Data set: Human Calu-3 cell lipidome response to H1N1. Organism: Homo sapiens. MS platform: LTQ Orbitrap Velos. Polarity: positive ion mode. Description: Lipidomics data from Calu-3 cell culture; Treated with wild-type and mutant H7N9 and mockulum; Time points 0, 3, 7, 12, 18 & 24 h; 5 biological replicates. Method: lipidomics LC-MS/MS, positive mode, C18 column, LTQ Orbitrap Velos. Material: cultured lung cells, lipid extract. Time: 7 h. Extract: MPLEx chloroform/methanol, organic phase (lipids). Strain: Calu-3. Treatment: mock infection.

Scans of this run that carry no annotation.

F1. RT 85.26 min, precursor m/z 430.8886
mz,intensity
208.939,10
210.906,5
318.855,55
320.887,100
413.239,5

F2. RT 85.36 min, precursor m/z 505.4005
mz,intensity
405.331,8
431.399,10
443.250,11
445.184,39
446.253,12
447.284,39
459.352,9
463.565,17
469.408,9
473.270,8
487.410,100
488.334,35
489.174,7
496.943,21

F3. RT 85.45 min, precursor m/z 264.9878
mz,intensity
221.992,8
222.977,100
223.978,51
224.979,17
247.972,5
264.987,79

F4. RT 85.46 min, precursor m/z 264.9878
mz,intensity
181.092,17
191.179,17
204.178,12
205.147,29
206.062,23
207.111,10
209.099,10
219.191,17
219.983,8
223.162,23
235.138,13
246.284,61
247.155,100
248.130,21

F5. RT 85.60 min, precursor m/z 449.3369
mz,intensity
142.140,11
179.056,10
290.251,12
291.181,17
309.221,10
349.254,14
361.353,11
389.096,56
390.316,41
391.098,48
406.246,16
413.243,13
431.267,100
432.300,59

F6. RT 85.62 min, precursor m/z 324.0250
mz,intensity
263.962,100
265.001,57
268.283,4
296.264,4
305.113,8
306.240,20
307.065,4

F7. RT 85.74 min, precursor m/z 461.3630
mz,intensity
109.101,14
149.023,55
162.009,9
179.026,8
205.969,6
207.966,7
222.976,100
223.978,48
224.979,16
347.880,7
401.250,7
403.233,9
418.668,7
459.189,13

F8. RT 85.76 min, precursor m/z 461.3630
mz,intensity
155.112,7
289.221,18
302.994,15
307.286,7
321.305,8
373.361,7
401.103,16
403.246,23
405.333,6
417.341,6
443.315,48
444.376,23
452.423,7
461.366,100

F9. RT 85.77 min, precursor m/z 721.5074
mz,intensity
121.065,4
133.086,19
177.112,4
184.073,100
185.077,20
186.078,7
247.205,9
291.231,13

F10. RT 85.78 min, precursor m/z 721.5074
mz,intensity
184.059,17
579.134,4
617.491,3
661.618,9
662.347,7
663.330,7
664.409,3
686.404,3
687.485,4
703.662,10
705.456,100

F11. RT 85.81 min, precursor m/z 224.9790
mz,intensity
114.088,13
123.155,4
125.115,33
152.130,4
163.044,18
164.016,8
164.987,5
166.056,5
179.106,28
182.145,23
183.119,19
206.161,8
207.152,100

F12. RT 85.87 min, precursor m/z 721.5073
mz,intensity
183.987,100
185.007,15
437.370,16
577.159,13
594.416,11
595.344,20
605.560,14
636.095,15
661.358,32
662.913,23
664.056,11
678.417,11
703.301,71
704.205,17

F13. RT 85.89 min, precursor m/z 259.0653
mz,intensity
90.097,11
133.134,12
156.945,16
159.999,13
163.199,9
177.197,11
198.995,22
203.236,19
217.083,42
230.259,14
231.260,27
240.241,30
241.139,100
242.060,29

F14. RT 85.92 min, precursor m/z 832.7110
mz,intensity
184.011,100
185.055,10
355.245,5
575.459,3
755.207,4
772.841,3
773.530,10
774.604,4
790.567,4
814.546,23
815.569,11

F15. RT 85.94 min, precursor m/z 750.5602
mz,intensity
184.073,100
185.077,19
186.077,5
387.289,3
398.996,4
399.996,5
400.996,14

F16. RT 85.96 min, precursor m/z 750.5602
mz,intensity
184.019,100
185.088,21
364.421,10
390.407,16
574.498,10
612.719,10
665.195,28
689.459,32
690.286,25
691.843,53
697.686,10
708.021,18
731.796,30
732.620,76

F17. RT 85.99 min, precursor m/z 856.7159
mz,intensity
183.993,100
796.547,4
797.702,8
838.334,5
839.633,5

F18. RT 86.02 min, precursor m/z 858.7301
mz,intensity
183.946,100
184.897,5
185.985,3
798.472,4
840.699,5
841.643,7

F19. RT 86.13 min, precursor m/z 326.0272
mz,intensity
233.208,5
265.065,7
265.996,100
267.010,34
307.278,7
308.181,6
309.171,4

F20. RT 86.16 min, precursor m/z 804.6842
mz,intensity
184.018,100
591.542,6
663.589,4
745.506,3
786.688,13
787.703,7

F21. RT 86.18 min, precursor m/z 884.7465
mz,intensity
184.091,100
504.513,5
600.856,5
799.636,8
822.611,5
824.995,8
825.872,10
826.791,12
827.423,5
848.584,5
853.428,7
865.968,9
866.735,28
867.660,15

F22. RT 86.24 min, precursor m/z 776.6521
mz,intensity
184.102,100
185.088,8
392.279,4
504.288,4
591.533,9
605.192,5
677.982,5
716.609,14
719.360,6
733.535,4
740.466,4
753.670,4
758.548,16
759.518,15

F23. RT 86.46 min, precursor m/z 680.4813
mz,intensity
283.183,10
311.102,13
506.312,16
508.053,10
595.312,22
603.614,20
620.045,36
622.021,13
624.465,18
626.770,9
661.613,17
662.389,100
663.378,46
671.369,11

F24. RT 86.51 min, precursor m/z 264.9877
mz,intensity
221.992,8
222.976,100
223.978,52
224.979,17
247.972,5
264.987,77

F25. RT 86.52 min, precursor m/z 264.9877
mz,intensity
135.122,13
149.093,16
163.115,13
186.788,12
204.132,14
205.087,19
207.085,12
219.126,16
222.066,14
223.154,16
237.186,14
246.190,53
247.194,100
248.176,49

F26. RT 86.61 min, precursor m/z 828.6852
mz,intensity
183.987,100
480.458,4
572.944,12
642.380,5
731.525,5
743.594,8
767.940,5
768.635,18
769.692,62
770.541,6
775.698,5
784.140,5
810.660,39
811.604,34

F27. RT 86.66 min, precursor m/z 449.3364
mz,intensity
141.141,13
179.057,13
290.254,13
308.235,9
309.208,11
389.085,60
390.082,20
391.055,47
392.186,9
407.296,10
431.286,100
432.283,41
433.232,12
440.500,14

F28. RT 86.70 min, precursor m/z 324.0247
mz,intensity
206.150,4
235.254,3
237.060,4
262.237,4
263.906,100
264.980,58
266.049,5
268.172,7
278.128,3
281.325,4
282.140,8
293.699,7
305.310,27
306.239,25

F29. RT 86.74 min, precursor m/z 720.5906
mz,intensity
184.092,100
463.375,7
538.489,6
579.408,7
580.238,5
594.527,6
635.525,8
660.125,22
661.538,7
676.516,9
690.659,5
702.448,27
703.497,17
711.595,6

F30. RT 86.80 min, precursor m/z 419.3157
mz,intensity
127.041,55
148.990,13
273.982,5
275.105,100
289.284,4
293.165,35
359.230,18
361.125,7
373.282,3
375.257,4
376.998,6
383.290,6
401.234,39
402.270,12

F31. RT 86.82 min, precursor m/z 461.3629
mz,intensity
289.272,22
303.245,23
321.263,10
401.126,16
402.232,8
403.376,25
419.309,11
425.185,7
433.268,6
443.321,40
444.332,30
452.409,14
459.265,6
461.356,100

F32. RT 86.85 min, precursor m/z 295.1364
mz,intensity
140.993,6
179.106,8
181.203,8
207.053,9
211.122,8
235.051,24
237.126,22
239.200,5
249.210,14
250.897,15
253.107,17
259.181,8
277.114,100
278.124,19

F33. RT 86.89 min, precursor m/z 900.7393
mz,intensity
184.092,52
464.392,11
492.558,8
601.620,28
603.605,14
621.544,9
671.510,8
815.757,8
840.585,14
841.649,100
842.811,13
882.147,22
883.075,25
883.933,31

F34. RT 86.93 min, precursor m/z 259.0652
mz,intensity
90.082,12
121.086,9
156.952,20
163.189,11
185.079,17
199.168,36
201.122,18
215.107,9
217.031,39
227.244,13
231.158,19
240.263,34
241.145,100
242.131,28

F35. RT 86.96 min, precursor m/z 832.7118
mz,intensity
184.035,100
185.028,17
355.191,4
576.921,5
649.663,5
692.107,4
704.498,3
773.717,13
802.048,4
814.748,10
815.506,4

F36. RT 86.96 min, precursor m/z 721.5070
mz,intensity
133.086,21
184.073,100
185.076,23
186.077,5
205.964,5
207.967,4
247.205,10
291.232,12
400.997,3

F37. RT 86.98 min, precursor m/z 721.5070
mz,intensity
184.118,20
185.096,5
309.285,4
397.309,4
603.723,4
637.216,8
645.932,4
661.814,8
662.629,7
679.511,7
680.193,5
704.315,21
705.468,100
706.441,4

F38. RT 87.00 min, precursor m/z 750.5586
mz,intensity
184.073,100
185.077,21
186.077,5
398.993,9
399.998,4
400.997,12

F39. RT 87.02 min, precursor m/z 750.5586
mz,intensity
184.009,100
185.088,23
313.274,10
364.254,13
491.277,11
665.360,17
689.473,14
690.403,52
691.929,55
692.930,16
714.601,11
731.954,17
732.624,72
733.738,17

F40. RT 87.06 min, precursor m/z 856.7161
mz,intensity
184.019,100
771.701,3
796.789,5
797.795,12
838.802,5

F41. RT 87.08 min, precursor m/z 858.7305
mz,intensity
183.970,100
185.041,6
186.106,4
799.751,4
840.288,4
841.065,7
841.679,9

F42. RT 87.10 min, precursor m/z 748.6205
mz,intensity
184.033,100
185.049,8
364.301,3
563.466,4
688.370,7
704.740,4
705.641,3
729.949,6
730.604,10
731.592,5
739.608,4

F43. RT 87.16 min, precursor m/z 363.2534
mz,intensity
99.082,30
149.015,23
195.087,23
247.044,100
265.093,30
302.944,91
304.046,13
305.067,33
307.143,11
317.161,17
319.303,14
321.004,20
345.208,98
346.242,23

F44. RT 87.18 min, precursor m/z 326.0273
mz,intensity
223.978,7
224.979,31
266.005,42
266.989,100

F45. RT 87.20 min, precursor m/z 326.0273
mz,intensity
265.003,5
265.991,100
266.946,32
307.235,4
308.173,9

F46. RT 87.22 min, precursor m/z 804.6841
mz,intensity
183.970,100
591.454,7
745.474,4
760.498,4
786.543,10
787.572,13

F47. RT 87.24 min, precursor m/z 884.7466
mz,intensity
183.985,100
504.520,7
602.207,6
627.935,4
735.876,4
799.645,7
824.502,15
825.624,8
826.882,10
843.297,6
854.393,4
866.381,11
867.429,17
875.603,5

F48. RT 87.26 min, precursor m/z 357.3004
mz,intensity
132.998,9
223.247,9
225.031,7
227.220,9
245.117,10
268.099,7
269.173,18
275.063,7
297.047,38
298.186,7
313.170,18
315.351,20
339.180,100
340.398,9

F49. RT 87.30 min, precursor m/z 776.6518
mz,intensity
184.091,100
519.487,6
539.560,5
548.567,4
591.466,9
680.620,5
716.627,12
717.731,5
732.507,5
735.476,8
749.377,6
754.380,4
758.655,13
759.757,18

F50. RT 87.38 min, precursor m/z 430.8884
mz,intensity
208.926,9
210.886,5
318.940,50
320.898,100
413.349,4

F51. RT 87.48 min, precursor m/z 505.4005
mz,intensity
379.298,11
417.227,13
428.368,9
431.347,10
445.189,50
446.262,16
447.251,31
462.300,12
463.337,10
469.555,17
477.387,8
487.397,100
488.273,54
496.735,40

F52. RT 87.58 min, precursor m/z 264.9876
mz,intensity
221.992,8
222.976,100
223.978,53
224.979,17
247.972,4
264.987,79

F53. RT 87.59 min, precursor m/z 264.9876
mz,intensity
81.092,7
149.058,7
177.035,17
189.026,7
204.108,7
205.037,15
205.975,10
219.160,20
221.146,13
223.155,13
237.146,15
246.055,21
247.153,100
248.251,10

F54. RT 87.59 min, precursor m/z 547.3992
mz,intensity
133.086,9
193.013,12
207.966,4
263.018,7
292.232,4
305.138,100

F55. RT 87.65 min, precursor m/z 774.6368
mz,intensity
183.984,80
390.346,3
518.409,4
633.549,4
651.665,4
731.520,10
756.628,18
757.663,6
774.635,100

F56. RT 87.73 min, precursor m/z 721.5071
mz,intensity
184.056,100
185.047,6
397.152,6
438.452,6
465.431,7
501.813,6
538.340,5
549.232,5
658.236,5
661.381,27
662.142,5
663.156,10
703.006,24
703.752,22

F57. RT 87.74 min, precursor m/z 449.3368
mz,intensity
141.098,8
290.141,13
291.135,15
309.233,11
388.326,8
389.205,43
390.068,10
391.054,44
406.075,10
407.056,18
413.406,14
431.299,100
432.173,24
440.879,9

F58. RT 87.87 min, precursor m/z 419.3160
mz,intensity
127.052,47
148.970,13
275.077,100
293.207,31
359.056,24
361.200,9
363.294,5
373.345,5
377.227,7
383.405,6
387.177,4
401.335,42
402.197,11
419.322,66

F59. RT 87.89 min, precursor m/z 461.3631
mz,intensity
141.184,4
155.165,4
289.144,13
302.704,5
303.313,6
307.176,6
401.253,19
403.215,10
420.181,4
443.335,33
444.228,15
445.191,5
459.321,7
461.365,100

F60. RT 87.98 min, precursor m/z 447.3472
mz,intensity
99.091,9
141.162,72
149.110,5
287.904,10
289.152,100
307.115,40
387.153,8
388.038,5
389.180,9
405.079,4
429.441,12
430.382,5

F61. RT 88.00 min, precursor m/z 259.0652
mz,intensity
90.112,19
156.941,42
159.158,30
160.132,21
177.194,18
185.092,22
199.101,72
201.116,25
213.078,17
217.021,61
223.129,22
240.131,28
241.130,100
242.145,59

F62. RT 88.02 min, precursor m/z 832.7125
mz,intensity
184.019,100
185.044,5
186.106,4
772.546,3
773.677,7
814.568,14
815.505,7

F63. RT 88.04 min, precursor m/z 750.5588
mz,intensity
124.999,6
184.073,100
185.077,23
186.078,8
316.903,9
398.994,6
399.993,5
400.996,11

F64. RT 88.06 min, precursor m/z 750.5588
mz,intensity
183.979,100
185.112,26
186.110,12
390.352,13
665.247,17
671.475,13
688.991,18
690.324,66
691.938,60
692.895,13
706.312,11
707.747,25
732.226,66
733.295,16

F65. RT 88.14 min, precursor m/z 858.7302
mz,intensity
183.986,100
184.955,5
799.967,4
840.703,6
841.635,9

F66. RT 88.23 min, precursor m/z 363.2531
mz,intensity
149.055,14
247.141,97
265.211,12
275.289,10
303.102,100
304.065,11
305.069,47
307.203,14
319.141,13
320.229,10
321.241,12
327.330,14
345.222,65
346.237,26

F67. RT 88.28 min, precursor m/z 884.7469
mz,intensity
184.005,100
184.937,5
602.612,3
627.918,6
750.102,3
787.063,5
797.575,5
799.573,4
824.686,19
825.729,9
843.163,4
848.974,7
854.606,3
867.006,28

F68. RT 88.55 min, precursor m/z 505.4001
mz,intensity
393.382,9
410.923,8
417.320,16
429.362,9
431.463,8
445.224,63
446.339,9
447.293,26
459.357,14
461.550,12
469.444,13
487.434,100
488.388,50
496.934,27

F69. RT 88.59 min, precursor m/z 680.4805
mz,intensity
409.422,29
483.447,27
593.384,28
595.186,41
603.344,40
619.279,38
620.431,76
622.152,39
624.394,71
636.565,27
645.428,40
662.235,100
663.544,91
671.104,34

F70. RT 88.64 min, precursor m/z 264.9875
mz,intensity
221.992,8
222.976,100
223.978,49
224.979,15
247.972,4
264.987,77

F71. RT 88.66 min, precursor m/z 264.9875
mz,intensity
123.152,10
167.065,5
177.225,6
180.998,8
191.074,8
205.049,19
206.994,31
209.073,7
218.923,7
221.248,6
223.145,14
234.919,6
246.189,24
247.185,100

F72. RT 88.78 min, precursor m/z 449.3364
mz,intensity
95.937,22
100.038,21
112.868,24
119.981,23
142.085,28
202.005,25
207.970,36
224.978,61
261.123,23
266.985,100
304.945,58
359.269,26
368.924,27
392.202,24

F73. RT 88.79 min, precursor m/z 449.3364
mz,intensity
143.135,7
239.117,8
290.272,16
291.169,15
350.057,10
367.000,8
389.113,53
390.252,30
391.101,47
405.250,8
407.418,14
431.308,100
432.160,36
433.302,9

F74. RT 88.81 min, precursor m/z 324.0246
mz,intensity
211.215,3
239.086,3
249.182,3
263.970,100
265.004,47
282.073,5
289.164,3
305.245,12
306.150,23
307.102,12

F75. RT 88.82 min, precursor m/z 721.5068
mz,intensity
133.086,22
165.092,5
177.110,3
184.073,100
185.077,20
186.077,4
247.206,11
291.231,19

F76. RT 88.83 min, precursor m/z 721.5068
mz,intensity
183.991,16
335.338,5
353.102,3
579.483,3
637.144,5
661.591,5
662.445,14
663.517,9
665.089,3
678.126,3
686.127,3
704.060,16
704.932,26
705.618,100

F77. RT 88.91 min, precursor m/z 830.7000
mz,intensity
183.964,100
812.801,5

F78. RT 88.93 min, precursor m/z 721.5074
mz,intensity
184.069,100
185.035,11
483.321,7
533.235,8
539.045,8
594.467,8
595.470,12
661.147,24
663.232,12
665.551,8
677.096,15
685.267,8
703.232,45
704.289,25

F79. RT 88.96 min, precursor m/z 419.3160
mz,intensity
127.042,55
148.972,12
275.131,100
289.225,4
293.138,31
359.180,23
360.143,4
361.102,9
363.266,3
376.204,4
377.179,5
378.205,3
401.267,38
402.226,12

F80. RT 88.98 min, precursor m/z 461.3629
mz,intensity
141.165,24
155.061,20
289.141,34
303.181,33
307.167,19
321.361,16
373.336,18
387.328,11
401.216,43
403.216,51
418.198,13
443.363,100
444.224,51
459.342,16

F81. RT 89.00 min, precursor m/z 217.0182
mz,intensity
111.061,10
145.146,4
155.201,38
157.166,34
158.015,19
158.966,7
160.159,11
161.121,4
173.215,5
175.110,6
181.046,9
181.979,11
199.120,100

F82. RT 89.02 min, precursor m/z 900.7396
mz,intensity
183.987,54
520.591,8
599.548,9
601.625,17
603.652,15
621.676,15
717.657,9
815.550,7
840.846,20
841.756,100
842.680,11
871.982,7
882.651,54
883.659,46

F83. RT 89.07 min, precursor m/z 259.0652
mz,intensity
137.161,11
185.232,12
187.107,7
198.152,14
199.057,35
203.241,8
213.213,9
215.122,19
217.077,24
229.157,7
231.201,13
240.249,12
241.179,100
242.208,30

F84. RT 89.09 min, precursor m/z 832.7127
mz,intensity
184.003,100
185.000,7
355.057,6
772.992,10
774.115,8
774.961,6
814.213,6
814.961,9
815.701,8
817.109,4

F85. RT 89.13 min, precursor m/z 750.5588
mz,intensity
184.073,100
185.077,21
186.077,6
387.287,3
398.994,6
399.996,5
400.996,14

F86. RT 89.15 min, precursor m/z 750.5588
mz,intensity
184.098,100
185.076,15
364.307,18
390.343,16
665.260,17
689.785,14
690.488,36
692.047,73
708.432,15
715.592,15
731.385,25
732.499,66
733.537,33
741.299,33

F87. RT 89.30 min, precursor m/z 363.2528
mz,intensity
99.085,25
148.925,21
195.092,8
247.113,100
265.172,18
302.965,64
303.857,9
305.087,21
307.013,12
317.244,9
321.312,9
327.260,7
345.191,62
346.145,23

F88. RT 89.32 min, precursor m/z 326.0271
mz,intensity
223.978,7
224.979,33
266.005,42
266.989,100

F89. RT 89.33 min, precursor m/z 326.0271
mz,intensity
265.002,6
265.949,100
266.995,31
307.289,3
308.246,8

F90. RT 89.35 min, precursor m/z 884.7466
mz,intensity
183.981,100
467.511,3
520.368,3
698.275,6
792.597,4
797.728,5
799.622,5
824.741,14
825.733,9
826.366,7
827.002,3
848.719,6
866.814,13
867.682,16

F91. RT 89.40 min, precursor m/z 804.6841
mz,intensity
183.980,100
566.680,4
591.519,6
729.908,3
744.402,4
745.593,8
746.774,3
758.535,4
786.557,25
787.612,14
